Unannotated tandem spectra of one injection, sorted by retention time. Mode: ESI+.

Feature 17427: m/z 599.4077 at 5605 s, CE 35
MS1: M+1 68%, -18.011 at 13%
221.125:26 365.186:8 391.353:14 427.237:9 441.410:13 507.387:79 525.458:8 563.574:14 580.330:13 581.390:100

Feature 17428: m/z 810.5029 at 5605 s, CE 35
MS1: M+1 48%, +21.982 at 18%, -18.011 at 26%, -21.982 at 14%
291.197:8 479.337:7 497.504:18 517.409:6 543.484:6 613.589:9 749.311:6 791.695:13 792.847:28 793.451:100

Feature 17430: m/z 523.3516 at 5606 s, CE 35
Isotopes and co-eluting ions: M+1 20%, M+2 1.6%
184.992:28 505.415:100

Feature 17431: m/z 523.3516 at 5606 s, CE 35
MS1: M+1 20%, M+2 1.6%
185.042:60 186.131:5 259.239:1 505.454:100 506.454:94 507.217:1

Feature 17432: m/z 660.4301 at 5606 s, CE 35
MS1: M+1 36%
309.298:21 355.874:15 365.421:15 463.490:33 601.580:41 602.651:16 607.234:19 624.565:15 641.802:100 642.530:36

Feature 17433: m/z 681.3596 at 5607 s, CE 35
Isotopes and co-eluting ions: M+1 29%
286.228:13 301.191:100 463.145:9 479.257:6 509.430:13 549.236:61 594.899:7 658.318:6 662.750:43 663.525:26

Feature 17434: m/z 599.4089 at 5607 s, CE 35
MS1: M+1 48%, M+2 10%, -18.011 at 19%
203.151:8 221.177:39 299.218:8 365.341:8 391.445:12 441.330:10 507.398:67 525.313:8 563.606:11 581.326:100

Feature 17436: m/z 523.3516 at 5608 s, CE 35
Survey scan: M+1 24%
184.985:30 505.370:100

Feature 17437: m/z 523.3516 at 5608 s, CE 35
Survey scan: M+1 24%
185.031:53 186.131:4 505.445:100 506.466:90

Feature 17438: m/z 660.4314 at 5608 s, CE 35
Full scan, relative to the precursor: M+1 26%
291.247:20 372.265:19 463.396:100 501.461:18 519.297:34 601.552:60 602.712:19 607.573:17 641.574:45 642.459:77

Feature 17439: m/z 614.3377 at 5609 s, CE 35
553.367:23 554.441:22 555.443:63 557.014:17 567.680:16 569.533:25 578.459:18 595.601:100 596.459:73 597.397:99

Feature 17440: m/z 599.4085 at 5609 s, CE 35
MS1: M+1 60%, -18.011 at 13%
221.166:39 299.334:11 377.248:12 391.152:21 489.423:9 507.504:100 552.828:9 563.563:11 580.922:44 581.539:78

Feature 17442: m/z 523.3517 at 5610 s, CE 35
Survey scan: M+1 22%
185.005:28 505.506:100

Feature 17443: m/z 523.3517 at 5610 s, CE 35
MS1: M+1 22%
184.994:54 186.019:6 505.426:84 506.442:100 507.183:2

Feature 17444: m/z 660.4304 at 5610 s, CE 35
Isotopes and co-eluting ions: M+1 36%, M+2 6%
403.691:37 463.362:84 598.500:32 601.495:82 607.612:53 615.720:32 640.876:32 641.720:100 642.647:90 643.667:32

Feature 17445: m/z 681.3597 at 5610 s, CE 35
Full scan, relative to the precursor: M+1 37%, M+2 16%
301.209:100 319.367:8 505.248:9 509.433:13 549.155:49 569.389:8 595.308:8 621.731:8 662.448:11 663.678:15

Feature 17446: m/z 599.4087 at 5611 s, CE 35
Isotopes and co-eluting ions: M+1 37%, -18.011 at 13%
221.155:27 247.244:11 281.292:10 299.144:9 391.414:12 507.477:95 525.533:11 563.581:19 580.465:24 581.501:100

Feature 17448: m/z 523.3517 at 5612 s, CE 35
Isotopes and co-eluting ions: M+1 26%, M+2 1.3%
185.024:29 505.422:100

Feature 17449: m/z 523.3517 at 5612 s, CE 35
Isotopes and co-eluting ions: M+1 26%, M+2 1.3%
185.131:49 186.071:5 505.453:100 506.452:80

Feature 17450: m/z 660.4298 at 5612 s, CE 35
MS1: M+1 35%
463.496:72 571.522:22 572.725:21 585.916:36 600.533:26 601.514:100 607.347:23 624.361:28 641.601:100 642.564:79

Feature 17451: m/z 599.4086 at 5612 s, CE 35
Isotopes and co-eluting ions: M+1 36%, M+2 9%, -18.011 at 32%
221.215:31 277.142:10 377.313:12 391.411:16 489.443:10 507.416:75 525.386:10 563.559:21 580.641:22 581.547:100

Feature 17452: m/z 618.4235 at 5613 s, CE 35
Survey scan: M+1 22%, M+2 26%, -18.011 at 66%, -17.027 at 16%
221.178:14 308.130:18 383.354:13 419.439:20 431.346:12 562.099:14 582.443:45 599.484:100 600.579:68 601.415:22

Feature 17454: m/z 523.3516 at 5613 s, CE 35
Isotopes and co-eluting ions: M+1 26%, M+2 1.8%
184.156:1 185.102:30 505.382:100

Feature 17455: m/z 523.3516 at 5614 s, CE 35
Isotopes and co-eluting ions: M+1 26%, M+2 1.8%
185.098:38 186.111:3 505.459:100 506.457:62

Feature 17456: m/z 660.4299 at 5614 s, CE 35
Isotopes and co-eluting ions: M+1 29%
463.482:29 553.720:17 560.492:19 571.643:27 600.618:31 601.525:88 603.366:18 613.830:21 641.375:17 642.362:100

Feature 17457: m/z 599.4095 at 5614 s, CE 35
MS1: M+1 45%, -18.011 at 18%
221.099:44 281.231:11 299.248:11 391.263:18 419.248:12 507.454:100 539.359:12 563.528:23 580.659:21 581.430:95

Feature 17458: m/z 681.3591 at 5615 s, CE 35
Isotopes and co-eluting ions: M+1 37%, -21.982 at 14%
286.182:14 301.037:100 463.125:20 509.586:18 523.301:9 549.160:54 595.459:9 621.024:9 662.544:20 663.389:19

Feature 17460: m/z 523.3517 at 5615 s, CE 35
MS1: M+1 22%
185.116:32 505.401:100

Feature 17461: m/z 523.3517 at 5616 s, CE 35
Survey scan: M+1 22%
181.093:1 185.089:52 186.022:6 505.461:97 506.461:100

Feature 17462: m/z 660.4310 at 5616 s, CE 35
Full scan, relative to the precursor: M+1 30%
463.429:34 545.647:18 569.426:23 571.786:17 586.973:17 601.484:80 615.334:21 628.404:20 641.756:58 642.645:100

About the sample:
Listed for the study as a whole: Petroselinum crispum, blank sample
Acquired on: LTQ-FT (Thermo Fisher Scientific)
This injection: organism: Petroselinum crispum; tissue: shoot; cultivar: Paramount
Project: LC-MS analysis of parsley
Repository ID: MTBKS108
